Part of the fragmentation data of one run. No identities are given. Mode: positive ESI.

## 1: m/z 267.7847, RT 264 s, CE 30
143.094 58
166.088 31
170.186 30
178.580 37
193.139 61
202.108 100

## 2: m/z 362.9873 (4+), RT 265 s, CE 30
151.463 57
171.370 58
193.138 64
202.108 100
258.493 52
1115.092 72
1351.900 66

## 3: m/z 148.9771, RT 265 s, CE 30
93.054 19
121.029 100
121.039 25
126.972 57
144.983 21

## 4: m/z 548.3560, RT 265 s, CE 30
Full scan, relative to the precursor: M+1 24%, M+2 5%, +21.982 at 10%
110.072 100
132.851 51
206.984 47
223.156 67
251.152 62

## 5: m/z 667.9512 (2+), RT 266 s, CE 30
184.170 100
202.109 71
235.567 45
375.768 68
476.316 46
517.355 73
709.614 50
1151.726 69
1152.767 49
1175.890 43

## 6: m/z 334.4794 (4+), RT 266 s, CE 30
143.094 28
174.676 27
184.151 35
193.139 70
202.108 100
346.236 27
683.187 26

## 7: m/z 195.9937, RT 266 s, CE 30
44.978 15
45.034 20
99.984 19
126.972 31
136.048 21
153.078 100

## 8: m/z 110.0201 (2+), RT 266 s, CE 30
68.993 3
77.999 43
86.006 4
87.004 100
87.505 6
88.004 8
88.509 2
89.507 54
90.008 4
90.507 2
96.009 3
97.515 2
98.014 3
98.512 59
99.013 4
99.512 9
110.020 50
113.964 25
118.528 4
131.974 15
154.990 10

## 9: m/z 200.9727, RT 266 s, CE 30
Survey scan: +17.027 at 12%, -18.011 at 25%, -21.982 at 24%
47.067 36
102.092 44
102.101 47
114.971 69
145.050 46
154.042 100

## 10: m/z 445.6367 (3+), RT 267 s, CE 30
158.679 65
202.108 100
284.689 56

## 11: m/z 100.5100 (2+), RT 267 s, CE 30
59.060 100
60.045 16
72.045 9
78.478 9
79.018 35
82.742 10
88.024 19
90.526 16
103.545 9
127.617 9
192.748 9

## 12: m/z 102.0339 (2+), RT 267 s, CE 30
56.965 27
58.505 6
59.060 15
60.044 5
61.007 3
67.510 14
70.013 28
76.515 3
79.018 100
79.520 4
81.521 22
85.029 7
88.023 26
90.526 68
91.028 3
99.034 3
99.531 12
102.034 44
110.542 6
111.039 7
122.547 6

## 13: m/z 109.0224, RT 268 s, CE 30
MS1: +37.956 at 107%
42.034 18
77.001 3
77.999 37
86.006 10
87.004 100
96.009 4

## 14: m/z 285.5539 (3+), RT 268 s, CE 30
102.092 81
118.240 25
123.117 100
145.051 37
202.107 42
236.193 42
270.281 44
388.302 63
452.753 30
704.451 29

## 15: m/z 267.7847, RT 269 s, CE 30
142.712 57
143.095 65
145.052 51
184.132 85
193.138 96
193.641 48
202.107 100

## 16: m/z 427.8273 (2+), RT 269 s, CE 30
102.091 100
123.116 25
202.108 33
247.407 21

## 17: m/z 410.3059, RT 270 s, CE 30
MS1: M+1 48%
51.459 12
58.101 13
59.257 11
59.625 12
177.054 26
204.670 12
296.417 11
410.307 100

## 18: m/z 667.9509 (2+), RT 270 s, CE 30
184.172 78
229.760 78
476.321 100
500.619 69
539.195 69
617.912 89
667.951 100
1323.731 69

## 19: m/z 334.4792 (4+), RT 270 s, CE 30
193.140 60
202.108 100
226.891 33
284.685 57
302.196 39
671.840 41
883.161 38
1004.848 35

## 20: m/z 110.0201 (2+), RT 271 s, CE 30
68.993 4
77.001 2
77.999 45
86.007 4
87.004 100
87.505 5
88.004 8
89.507 57
90.008 4
90.507 2
96.009 2
98.014 3
98.512 57
99.013 4
99.512 8
110.020 45
113.964 25
118.528 4
131.974 15
154.990 9

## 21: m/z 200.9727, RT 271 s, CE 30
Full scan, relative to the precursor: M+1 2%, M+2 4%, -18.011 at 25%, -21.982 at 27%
113.141 79
114.897 76
114.972 100
149.064 80
154.042 94
154.939 76

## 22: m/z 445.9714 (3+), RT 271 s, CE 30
153.944 66
174.074 53
186.522 56
202.107 100
251.465 54
284.687 69
354.087 63
372.721 75
674.637 59

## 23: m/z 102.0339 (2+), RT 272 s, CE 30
56.965 26
58.505 5
59.049 2
59.060 13
60.045 5
61.007 3
67.510 13
70.013 26
76.515 4
79.018 100
79.520 4
81.521 25
85.028 6
88.023 22
90.526 67
91.028 3
99.034 4
99.531 12
102.034 48
110.542 5
111.039 6
122.547 6

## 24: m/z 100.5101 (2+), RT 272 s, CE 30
53.774 8
59.061 100
60.045 15
70.013 9
77.042 8
79.018 22
85.862 8
99.005 7
132.137 7
139.830 7
159.289 7
191.857 8

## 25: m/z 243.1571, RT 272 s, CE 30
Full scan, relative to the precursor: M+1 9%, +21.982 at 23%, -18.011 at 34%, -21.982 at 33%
84.996 12
93.076 15
180.176 18
208.170 14
226.180 15
243.158 100

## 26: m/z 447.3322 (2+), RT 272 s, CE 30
106.939 18
140.144 100
211.918 16
344.135 16
615.384 28

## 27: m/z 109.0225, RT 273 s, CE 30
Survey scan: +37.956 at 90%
42.034 18
77.001 4
77.999 36
86.007 10
87.004 100
96.009 5

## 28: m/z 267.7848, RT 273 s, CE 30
143.095 52
150.867 46
193.139 93
202.108 100
233.647 43

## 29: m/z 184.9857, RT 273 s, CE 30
93.350 17
98.610 17
100.968 20
117.980 100
160.950 16

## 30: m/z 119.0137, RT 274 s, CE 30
40.001 5
59.073 19
72.081 100
73.084 8
80.974 5
84.072 5

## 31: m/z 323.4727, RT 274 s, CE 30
58.065 34
81.070 49
102.092 35
123.117 100
143.094 45
145.051 49
174.054 31
202.108 95
206.147 30
297.696 32

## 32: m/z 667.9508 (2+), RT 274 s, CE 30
184.170 71
194.007 43
385.265 76
517.359 100
868.546 55
1258.307 69

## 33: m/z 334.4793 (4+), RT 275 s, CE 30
143.094 32
185.118 31
193.139 56
202.108 100
242.700 33
302.196 35
433.204 31
796.794 35
1063.577 34
1111.260 34

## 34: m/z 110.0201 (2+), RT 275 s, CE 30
68.993 3
77.999 45
78.500 2
86.007 4
87.004 100
87.505 6
88.004 7
88.509 2
89.507 53
90.008 4
98.014 2
98.512 56
99.013 4
99.512 8
110.020 44
113.964 27
118.528 4
131.974 14
154.990 8

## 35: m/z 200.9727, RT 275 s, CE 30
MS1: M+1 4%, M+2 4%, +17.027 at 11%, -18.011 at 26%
61.965 52
100.865 45
114.972 51
154.042 100
164.053 50
175.014 56

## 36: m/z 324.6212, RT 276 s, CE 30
193.138 47
202.108 100
236.193 42

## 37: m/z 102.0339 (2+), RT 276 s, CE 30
56.965 27
58.505 5
59.049 2
59.060 14
60.044 5
61.007 4
67.510 11
70.013 28
76.515 4
79.018 100
79.520 4
81.521 26
85.028 5
88.023 21
90.526 68
91.028 4
99.033 4
99.531 11
102.034 54
110.542 7
111.039 8
122.547 6

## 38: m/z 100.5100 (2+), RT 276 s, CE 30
56.965 6
57.852 7
59.061 100
60.045 13
70.013 12
79.018 25
87.366 7

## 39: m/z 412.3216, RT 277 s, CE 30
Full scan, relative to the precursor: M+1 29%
140.107 3
180.859 4
209.038 3
412.321 100

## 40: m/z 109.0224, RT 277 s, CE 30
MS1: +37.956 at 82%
42.034 19
68.993 2
77.001 4
77.999 37
86.006 10
87.004 100
96.009 5

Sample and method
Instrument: Thermo Orbitrap Exploris 120
Treatment: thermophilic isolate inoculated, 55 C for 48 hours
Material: sterilized milk culture
Method: positive ion mode
Strain: isolate CR2
Group: thermophile
Run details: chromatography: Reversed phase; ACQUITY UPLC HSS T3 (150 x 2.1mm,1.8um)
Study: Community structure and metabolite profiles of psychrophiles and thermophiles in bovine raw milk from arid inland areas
